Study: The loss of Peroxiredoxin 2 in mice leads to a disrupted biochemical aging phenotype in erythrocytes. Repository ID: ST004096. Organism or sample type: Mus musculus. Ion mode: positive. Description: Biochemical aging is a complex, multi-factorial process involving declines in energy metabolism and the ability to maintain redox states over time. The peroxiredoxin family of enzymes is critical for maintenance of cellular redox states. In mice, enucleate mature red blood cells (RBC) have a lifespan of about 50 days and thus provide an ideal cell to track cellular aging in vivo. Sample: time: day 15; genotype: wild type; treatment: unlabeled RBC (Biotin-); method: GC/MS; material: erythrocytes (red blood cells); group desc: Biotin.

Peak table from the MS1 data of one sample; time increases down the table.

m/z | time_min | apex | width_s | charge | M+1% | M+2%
77.0 | 15.31 | 6.6e4 | 1 | - | - | -
204.5 | 15.31 | 6.3e4 | 2 | - | - | -
299.1 | 15.31 | 6.0e4 | 3 | - | - | -
343.1 | 15.32 | 1.3e5 | 8 | - | - | -
416.7 | 15.32 | 6.6e4 | 2 | 1 | 27 | -
353.1 | 15.32 | 6.2e4 | 1 | - | - | -
78.4 | 15.32 | 6.0e4 | 1 | - | - | -
71.8 | 15.32 | 1.1e5 | 1 | - | - | -
269.1 | 15.32 | 7.6e4 | 2 | - | - | -
149.1 | 15.33 | 1.1e5 | 3 | - | - | -
416.1 | 15.33 | 6.7e4 | 2 | - | - | -
145.3 | 15.33 | 6.1e4 | 4 | - | - | -
117.1 | 15.33 | 7.5e4 | 2 | - | - | -
175.5 | 15.33 | 6.4e4 | 1 | - | - | -
119.0 | 15.34 | 1.0e5 | 6 | - | - | -
190.3 | 15.34 | 9.2e4 | 2 | - | - | -
145.0 | 15.34 | 7.0e4 | 1 | - | - | -
179.1 | 15.34 | 6.8e4 | 2 | - | - | -
431.1 | 15.35 | 6.5e4 | 1 | - | - | -
280.2 | 15.35 | 1.0e5 | 6 | - | - | -
72.3 | 15.36 | 1.4e5 | 1 | - | - | -
354.6 | 15.36 | 7.8e4 | 1 | - | - | -
203.9 | 15.36 | 7.6e4 | 2 | - | - | -
239.1 | 15.36 | 6.3e4 | 1 | - | - | -
135.2 | 15.36 | 6.2e4 | 2 | - | - | -
429.1 | 15.36 | 1.3e5 | 1 | - | - | -
220.6 | 15.36 | 8.0e4 | 2 | - | - | -
279.8 | 15.36 | 6.2e4 | 2 | - | - | -
96.9 | 15.36 | 6.0e4 | 3 | - | - | -
204.3 | 15.37 | 1.2e5 | 2 | - | - | -
210.1 | 15.37 | 8.2e4 | 3 | - | - | -
71.2 | 15.37 | 6.5e4 | 4 | - | - | -
205.2 | 15.38 | 1.3e5 | 6 | - | - | -
134.8 | 15.38 | 6.9e4 | 1 | - | - | -
340.1 | 15.38 | 9.3e4 | 5 | - | - | -
280.6 | 15.38 | 1.8e5 | 1 | - | - | -
251.1 | 15.39 | 8.9e4 | 6 | - | - | -
295.1 | 15.39 | 6.5e4 | 2 | - | - | -
176.2 | 15.39 | 6.1e4 | 2 | - | - | -
72.2 | 15.39 | 1.9e5 | 1 | - | - | -
77.9 | 15.39 | 7.3e4 | 2 | - | - | -
114.9 | 15.39 | 7.1e4 | 2 | - | - | -
149.4 | 15.39 | 6.7e4 | 3 | - | - | -
121.2 | 15.39 | 6.1e4 | 1 | - | - | -
145.5 | 15.40 | 7.2e4 | 3 | - | - | -
299.2 | 15.40 | 6.8e4 | 1 | - | - | -
222.0 | 15.40 | 6.0e4 | 2 | - | - | -
415.1 | 15.41 | 9.8e4 | 4 | - | - | -
339.4 | 15.41 | 7.9e4 | 6 | - | - | -
250.1 | 15.41 | 6.0e4 | 2 | - | - | -
203.0 | 15.41 | 9.5e4 | 1 | - | - | -
131.1 | 15.41 | 7.7e4 | 5 | - | - | -
190.6 | 15.41 | 1.7e5 | 2 | - | - | -
96.4 | 15.42 | 1.1e5 | 4 | - | - | -
266.2 | 15.42 | 9.1e4 | 4 | - | - | -
132.7 | 15.42 | 1.3e5 | 2 | - | - | -
249.0 | 15.42 | 7.9e4 | 2 | - | - | -
189.7 | 15.42 | 7.8e4 | 1 | - | - | -
87.2 | 15.42 | 6.1e4 | 2 | - | - | -
219.1 | 15.43 | 7.3e4 | 2 | - | - | -
194.2 | 15.43 | 6.5e4 | 3 | - | - | -
117.1 | 15.43 | 7.6e4 | 1 | - | - | -
81.0 | 15.43 | 6.4e4 | 1 | - | - | -
279.5 | 15.43 | 6.1e4 | 4 | - | - | -
431.3 | 15.44 | 6.0e4 | 2 | - | - | -
119.3 | 15.45 | 6.0e4 | 2 | - | - | -
249.2 | 15.45 | 7.2e4 | 2 | - | - | -
134.1 | 15.45 | 7.0e4 | 2 | - | - | -
342.7 | 15.46 | 1.1e5 | 1 | - | - | -
115.1 | 15.46 | 7.0e4 | 2 | - | - | -
401.1 | 15.46 | 6.3e4 | 3 | - | - | -
268.1 | 15.46 | 6.2e4 | 1 | - | - | -
135.1 | 15.46 | 1.0e5 | 2 | - | - | -
251.2 | 15.46 | 9.6e4 | 3 | 1 | 28 | -
339.8 | 15.46 | 9.3e4 | 2 | - | - | -
222.1 | 15.46 | 6.3e4 | 2 | - | - | -
204.0 | 15.46 | 6.1e4 | 2 | - | - | -
265.1 | 15.47 | 1.5e5 | 2 | - | - | -
162.9 | 15.47 | 8.1e4 | 2 | - | - | -
95.1 | 15.47 | 6.0e4 | 2 | - | - | -
205.0 | 15.47 | 1.3e5 | 7 | - | - | -
283.6 | 15.47 | 8.0e4 | 2 | - | - | -
223.1 | 15.47 | 6.0e4 | 2 | - | - | -
55.1 | 15.48 | 6.9e4 | 3 | - | - | -
268.1 | 15.48 | 7.5e4 | 1 | - | - | -
329.0 | 15.48 | 7.9e4 | 1 | 1 | 30 | 19
220.3 | 15.48 | 6.7e4 | 1 | - | - | -
266.6 | 15.49 | 1.2e5 | 2 | - | - | -
134.1 | 15.49 | 8.2e4 | 2 | - | - | -
249.0 | 15.49 | 1.0e5 | 8 | - | - | -
66.1 | 15.49 | 6.4e4 | 1 | - | - | -
327.9 | 15.50 | 1.1e5 | 2 | - | - | -
96.8 | 15.50 | 1.1e5 | 1 | - | - | -
145.8 | 15.50 | 8.0e4 | 7 | - | - | -
177.1 | 15.50 | 1.0e5 | 2 | - | - | -
132.2 | 15.50 | 8.2e4 | 2 | - | - | -
250.3 | 15.50 | 8.2e4 | 1 | - | - | -
416.3 | 15.51 | 8.4e4 | 2 | - | - | -
95.7 | 15.51 | 2.0e5 | 1 | - | - | -
326.7 | 15.51 | 9.4e4 | 2 | - | - | -
340.2 | 15.51 | 7.6e4 | 2 | - | - | -
190.2 | 15.51 | 7.0e4 | 2 | - | - | -
194.1 | 15.51 | 6.0e4 | 5 | - | - | -
253.2 | 15.52 | 8.5e4 | 1 | 1 | 24 | -
429.2 | 15.53 | 1.7e5 | 6 | - | - | -
222.2 | 15.53 | 6.0e4 | 2 | - | - | -
190.6 | 15.53 | 1.2e5 | 2 | - | - | -
119.0 | 15.53 | 8.9e4 | 5 | - | - | -
205.4 | 15.54 | 1.4e5 | 1 | - | - | -
203.5 | 15.54 | 8.5e4 | 2 | - | - | -
356.2 | 15.54 | 8.2e4 | 5 | - | - | -
117.4 | 15.54 | 6.3e4 | 1 | - | - | -
149.0 | 15.54 | 6.2e4 | 2 | - | - | -
329.1 | 15.55 | 7.2e4 | 1 | - | - | -
189.8 | 15.55 | 6.1e4 | 1 | - | - | -
221.2 | 15.55 | 1.9e5 | 15 | - | - | -
280.4 | 15.55 | 1.3e5 | 7 | - | - | -
116.9 | 15.55 | 7.1e4 | 4 | - | - | -
176.2 | 15.55 | 6.2e4 | 4 | - | - | -
161.0 | 15.55 | 7.3e4 | 1 | - | - | -
129.3 | 15.55 | 6.6e4 | 1 | - | - | -
428.6 | 15.55 | 6.4e4 | 2 | - | - | -
430.2 | 15.56 | 1.0e5 | 2 | - | - | -
145.2 | 15.56 | 6.2e4 | 3 | - | - | -
324.9 | 15.57 | 1.7e5 | 4 | - | - | -
72.2 | 15.58 | 1.6e5 | 3 | - | - | -
327.1 | 15.58 | 1.5e5 | 6 | - | - | -
66.1 | 15.58 | 6.0e4 | 2 | - | - | -
135.1 | 15.58 | 8.7e4 | 10 | - | - | -
264.8 | 15.58 | 7.0e4 | 3 | - | - | -
131.2 | 15.58 | 6.0e4 | 2 | - | - | -
96.5 | 15.59 | 1.1e5 | 1 | - | - | -
401.0 | 15.59 | 7.4e4 | 3 | - | - | -
313.2 | 15.59 | 6.7e4 | 1 | - | - | -
355.2 | 15.59 | 1.8e5 | 4 | - | - | -
205.5 | 15.59 | 1.6e5 | 3 | - | - | -
95.6 | 15.59 | 1.2e5 | 3 | - | - | -
162.9 | 15.59 | 7.0e4 | 1 | - | - | -
339.8 | 15.59 | 6.8e4 | 3 | - | - | -
146.3 | 15.59 | 6.7e4 | 1 | - | - | -
132.7 | 15.60 | 1.3e5 | 2 | - | - | -
253.1 | 15.60 | 7.0e4 | 1 | - | - | -
77.1 | 15.60 | 6.4e4 | 6 | - | - | -
195.1 | 15.60 | 7.1e4 | 4 | - | - | -
251.1 | 15.61 | 6.4e4 | 3 | - | - | -
328.1 | 15.61 | 6.4e4 | 3 | - | - | -
210.1 | 15.61 | 7.5e4 | 2 | - | - | -
268.8 | 15.61 | 6.3e4 | 2 | - | - | -
283.1 | 15.62 | 2.2e5 | 11 | - | - | -
146.1 | 15.62 | 8.6e4 | 4 | - | - | -
203.4 | 15.63 | 7.6e4 | 2 | - | - | -
431.3 | 15.63 | 7.3e4 | 2 | - | - | -
221.3 | 15.63 | 1.2e5 | 4 | - | - | -
340.4 | 15.64 | 9.0e4 | 2 | - | - | -
202.8 | 15.64 | 8.4e4 | 3 | - | - | -
129.1 | 15.64 | 7.9e4 | 2 | - | - | -
133.9 | 15.64 | 6.3e4 | 2 | - | - | -
295.1 | 15.64 | 6.1e4 | 3 | - | - | -
356.2 | 15.65 | 8.1e4 | 2 | - | - | -
204.3 | 15.65 | 7.7e4 | 3 | - | - | -
163.1 | 15.65 | 8.8e4 | 2 | - | - | -
282.4 | 15.66 | 1.9e5 | 1 | - | - | -
210.1 | 15.66 | 8.9e4 | 1 | - | - | -
205.1 | 15.66 | 1.4e5 | 8 | - | - | -
133.3 | 15.67 | 1.3e5 | 1 | - | - | -
96.8 | 15.67 | 1.0e5 | 2 | - | - | -
177.1 | 15.67 | 9.3e4 | 7 | - | - | -
401.1 | 15.67 | 6.9e4 | 4 | - | - | -
325.0 | 15.68 | 2.2e5 | 4 | 1 | 33 | -
72.1 | 15.68 | 1.5e5 | 5 | - | - | -
149.1 | 15.68 | 1.2e5 | 3 | - | - | -
132.5 | 15.68 | 1.1e5 | 2 | - | - | -
117.2 | 15.68 | 7.2e4 | 2 | - | - | -
96.1 | 15.68 | 2.1e5 | 5 | - | - | -
264.7 | 15.68 | 9.0e4 | 3 | - | - | -
135.4 | 15.68 | 7.9e4 | 2 | - | - | -
431.3 | 15.68 | 7.8e4 | 2 | - | - | -
328.1 | 15.68 | 7.0e4 | 1 | - | - | -
97.1 | 15.68 | 6.3e4 | 2 | - | - | -
269.0 | 15.69 | 8.2e4 | 1 | - | - | -
430.2 | 15.69 | 8.0e4 | 1 | - | - | -
205.5 | 15.70 | 1.6e5 | 1 | - | - | -
165.1 | 15.70 | 7.2e4 | 1 | - | - | -
146.1 | 15.70 | 7.3e4 | 2 | - | - | -
117.0 | 15.70 | 6.4e4 | 1 | - | - | -
205.1 | 15.71 | 8.6e4 | 2 | - | - | -
251.0 | 15.71 | 7.4e4 | 4 | - | - | -
145.2 | 15.72 | 8.2e4 | 2 | - | - | -
163.0 | 15.72 | 7.5e4 | 2 | - | - | -
340.0 | 15.72 | 6.3e4 | 2 | - | - | -
205.9 | 15.72 | 1.4e5 | 5 | - | - | -
192.1 | 15.72 | 1.3e5 | 1 | - | - | -
176.7 | 15.72 | 7.6e4 | 3 | - | - | -
344.1 | 15.72 | 6.8e4 | 3 | - | - | -
102.8 | 15.72 | 6.4e4 | 1 | - | - | -
280.4 | 15.72 | 2.4e5 | 1 | - | - | -
97.1 | 15.72 | 7.5e4 | 2 | - | - | -
131.1 | 15.73 | 7.5e4 | 2 | - | - | -
325.6 | 15.74 | 9.4e4 | 2 | - | - | -
162.7 | 15.74 | 7.5e4 | 2 | - | - | -
